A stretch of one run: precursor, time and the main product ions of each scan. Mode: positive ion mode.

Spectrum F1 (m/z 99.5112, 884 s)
76.9387 5
77.9957 15
78.9962 16
79.9948 5
83.0604 7
87.0027 69
88.0022 30
88.0229 17
90.9461 5
91.0032 12
92.9484 6
93.0003 5
93.9532 6
96.0080 82
97.0083 100
98.0041 22

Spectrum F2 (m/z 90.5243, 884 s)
77.9971 9
78.9978 13
79.0154 5
87.0026 100
88.0037 13
88.0219 30
89.0013 3

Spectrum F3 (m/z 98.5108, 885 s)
82.9956 7
87.0032 100
87.9949 11
88.0184 9
93.8886 3
96.0075 81
96.1025 4
97.0073 83

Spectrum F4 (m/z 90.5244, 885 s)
75.9062 3
77.9949 6
78.9949 3
79.0167 7
87.0029 100
88.0025 13
88.0218 25
89.0112 4

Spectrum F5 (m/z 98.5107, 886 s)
77.9968 19
79.9937 14
81.9574 8
87.0032 100
87.9828 10
88.0018 25
95.0200 14
96.0081 77
97.0081 86

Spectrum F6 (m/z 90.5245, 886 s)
77.9967 25
78.9955 2
79.0175 18
87.0020 100
88.0024 17
88.0216 27
89.0021 9

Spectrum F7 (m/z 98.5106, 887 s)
77.9962 11
82.9965 10
87.0019 100
88.0017 9
88.0255 8
88.9552 11
89.9291 9
89.9625 6
90.9452 6
96.0070 59

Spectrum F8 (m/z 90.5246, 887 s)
77.9953 4
78.9987 3
79.0159 5
82.9975 3
87.0031 100
88.0031 7
88.0222 13

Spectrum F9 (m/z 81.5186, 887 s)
74.9732 8
76.5133 56
79.0163 100
79.5234 10

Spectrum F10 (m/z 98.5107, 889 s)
77.9964 9
86.0057 13
87.0021 100
87.0713 3
87.9990 3
89.9630 3
90.9456 5
94.9367 2
95.0096 21
96.0080 98
97.0084 21

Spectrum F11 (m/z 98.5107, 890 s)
77.9969 11
79.0145 3
86.0034 9
87.0025 100
88.0005 3
89.9358 3
90.0070 4
90.9372 2
95.0111 23
95.9811 3
96.0082 92
97.0002 6
97.0096 8

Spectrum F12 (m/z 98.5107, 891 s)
77.9957 12
81.9951 2
86.0028 5
87.0022 100
87.0637 2
95.0089 2
96.0077 82
96.0736 3
97.0103 8

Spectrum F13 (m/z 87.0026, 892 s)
75.0089 40
75.0961 14
76.9995 35
84.0121 100
84.0323 19
84.0420 23
84.0637 14
87.0037 63

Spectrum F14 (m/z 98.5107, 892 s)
77.9978 18
84.9997 3
86.0048 6
87.0022 100
88.0046 5
89.9411 2
90.9454 5
95.0091 5
96.0078 70
97.0093 5

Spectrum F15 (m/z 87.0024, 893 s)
75.0070 22
84.0139 100

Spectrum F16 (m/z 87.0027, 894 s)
76.9999 21
80.0086 23
81.9971 16
82.9783 15
84.0119 100
87.0040 48

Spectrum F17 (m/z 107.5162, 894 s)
75.0066 18
76.9958 6
81.9945 12
84.0127 40
86.0046 46
87.0016 14
89.0124 8
90.0081 12
90.9480 7
93.0184 100
95.0104 24
98.0076 12
98.9518 21
105.0302 23

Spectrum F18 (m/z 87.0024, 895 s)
75.0059 63
80.0143 24
83.9967 18
84.0137 100
87.0016 48

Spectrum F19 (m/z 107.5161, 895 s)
75.0074 21
76.9990 9
84.0133 15
86.0045 59
88.9540 9
88.9804 8
93.0186 100
95.0102 33
97.0205 9
97.9529 6
102.0270 7
105.0259 11

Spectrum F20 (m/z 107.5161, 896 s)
75.0071 25
82.9810 7
84.0122 20
86.0048 100
87.0025 25
89.0566 9
92.9857 8
93.0185 96
95.0099 25
96.0081 8
97.9547 9
97.9976 10
104.0174 6
105.0267 17

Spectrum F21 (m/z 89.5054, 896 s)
77.9994 9
86.0051 11
87.0021 100
88.0048 2

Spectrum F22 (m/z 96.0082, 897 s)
77.0000 2
77.9971 11
81.9384 4
85.0050 2
86.0056 18
87.0027 100
87.0632 2
88.9535 3
90.9470 8
94.0608 4
96.0082 59

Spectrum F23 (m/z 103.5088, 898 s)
74.9363 8
79.0158 100
79.0517 7
80.0367 7
81.0102 6
84.9594 15
88.0212 64
89.0114 5
90.0003 5
91.0248 5
91.9533 6
93.9574 5
97.0289 25
99.9444 9

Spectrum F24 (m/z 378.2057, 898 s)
77.0377 6
82.9579 6
90.9447 6
122.9807 10
126.9852 8
156.8905 6
160.9115 6
160.9888 6
176.0247 8
178.9811 6
197.0311 6
200.0339 6
213.9054 7
215.8977 6
259.8898 6
269.0788 6
276.8844 6
277.0896 11
293.0792 8
295.9312 9
296.8241 6
297.9777 6
299.9272 6
309.9092 12
334.1627 6
335.1649 51
336.1659 13
336.1969 8
337.1806 24
338.7990 6
339.2770 7
345.9926 6
355.1914 100
356.1979 33
362.0447 6
370.8604 6

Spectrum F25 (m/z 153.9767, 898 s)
83.0332 13
83.9284 10
84.0449 15
84.9585 50
85.9427 14
88.0237 15
90.9475 78
97.9656 18
100.9395 24
102.9467 12
109.0686 14
110.9772 18
111.9817 42
112.0092 17
113.9668 18
115.9175 15
122.9683 11
127.9651 20
128.9049 19
129.9964 42
130.9621 20
131.9719 38
131.9992 14
132.9574 100
135.0310 12
142.9527 30
143.0281 22
146.9862 13
147.0185 10
148.9830 25
150.9679 82
151.9614 11
152.0853 18

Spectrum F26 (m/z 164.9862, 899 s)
80.9427 4
83.9391 5
84.9336 4
84.9581 100
85.9421 4
97.9619 4
101.9384 3
102.9488 5
102.9696 9
107.0207 5
113.9634 9
114.0321 5
117.9618 4
118.9415 7
119.0167 6
119.9662 6
120.0827 4
122.9645 7
123.9439 5
125.9849 15
126.0343 12
131.9651 4
136.0767 11
136.9803 4
137.9688 5
142.9666 4
144.9856 5
146.0791 5
147.9025 6
149.0134 5
153.9500 4
155.9776 3
157.9768 4
159.9636 7
162.9813 4
164.9891 9

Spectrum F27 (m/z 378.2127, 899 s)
129.9021 5
138.9881 5
151.0204 4
166.0056 7
178.0112 5
208.9435 5
214.8917 6
220.0036 5
224.0858 5
282.9272 6
283.9221 4
283.9516 5
291.8870 4
309.9167 5
324.8531 6
326.9753 5
328.9247 5
329.2072 6
334.1585 5
335.1330 7
335.1673 48
335.9182 5
336.1725 15
337.1799 25
337.7073 5
339.1814 5
340.2266 5
353.1824 14
354.1729 5
354.1972 5
355.1931 100
356.1668 7
356.1948 19
357.2007 8
357.2324 5
373.7076 4

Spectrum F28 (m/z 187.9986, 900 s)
84.9559 23
90.9465 13
98.9745 11
113.9644 12
114.9687 11
116.9625 45
116.9863 10
118.9453 24
118.9699 10
119.9745 37
128.9502 48
129.9478 9
135.9455 16
136.9541 23
139.9985 9
145.9279 25
146.0179 20
146.9654 11
149.0110 11
154.9837 14
158.0072 12
159.9672 11
160.9780 8
161.9709 9
162.9684 24
162.9920 15
163.9381 45
163.9629 8
164.9820 56
165.9505 10
174.9562 10
174.9901 9
181.9526 100
182.9689 12
183.1156 11
187.9995 58

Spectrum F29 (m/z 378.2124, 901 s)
82.9555 7
90.9456 9
106.0742 11
124.9693 9
137.0051 8
142.9826 11
149.0285 8
150.9638 10
155.0167 8
164.9989 11
174.9925 11
177.8879 7
204.0672 8
209.0298 8
237.9925 8
238.0439 8
240.8421 8
269.0145 9
270.0915 7
293.2020 11
308.0315 10
315.1725 7
325.0840 7
325.8992 10
333.1439 8
335.1634 62
337.1899 37
339.1793 10
342.8366 7
348.1349 8
351.0002 9
353.2013 8
354.8143 8
355.1939 100
356.1958 18
365.8775 8

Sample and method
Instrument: maXis
Method: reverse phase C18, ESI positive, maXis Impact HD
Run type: blank
Project: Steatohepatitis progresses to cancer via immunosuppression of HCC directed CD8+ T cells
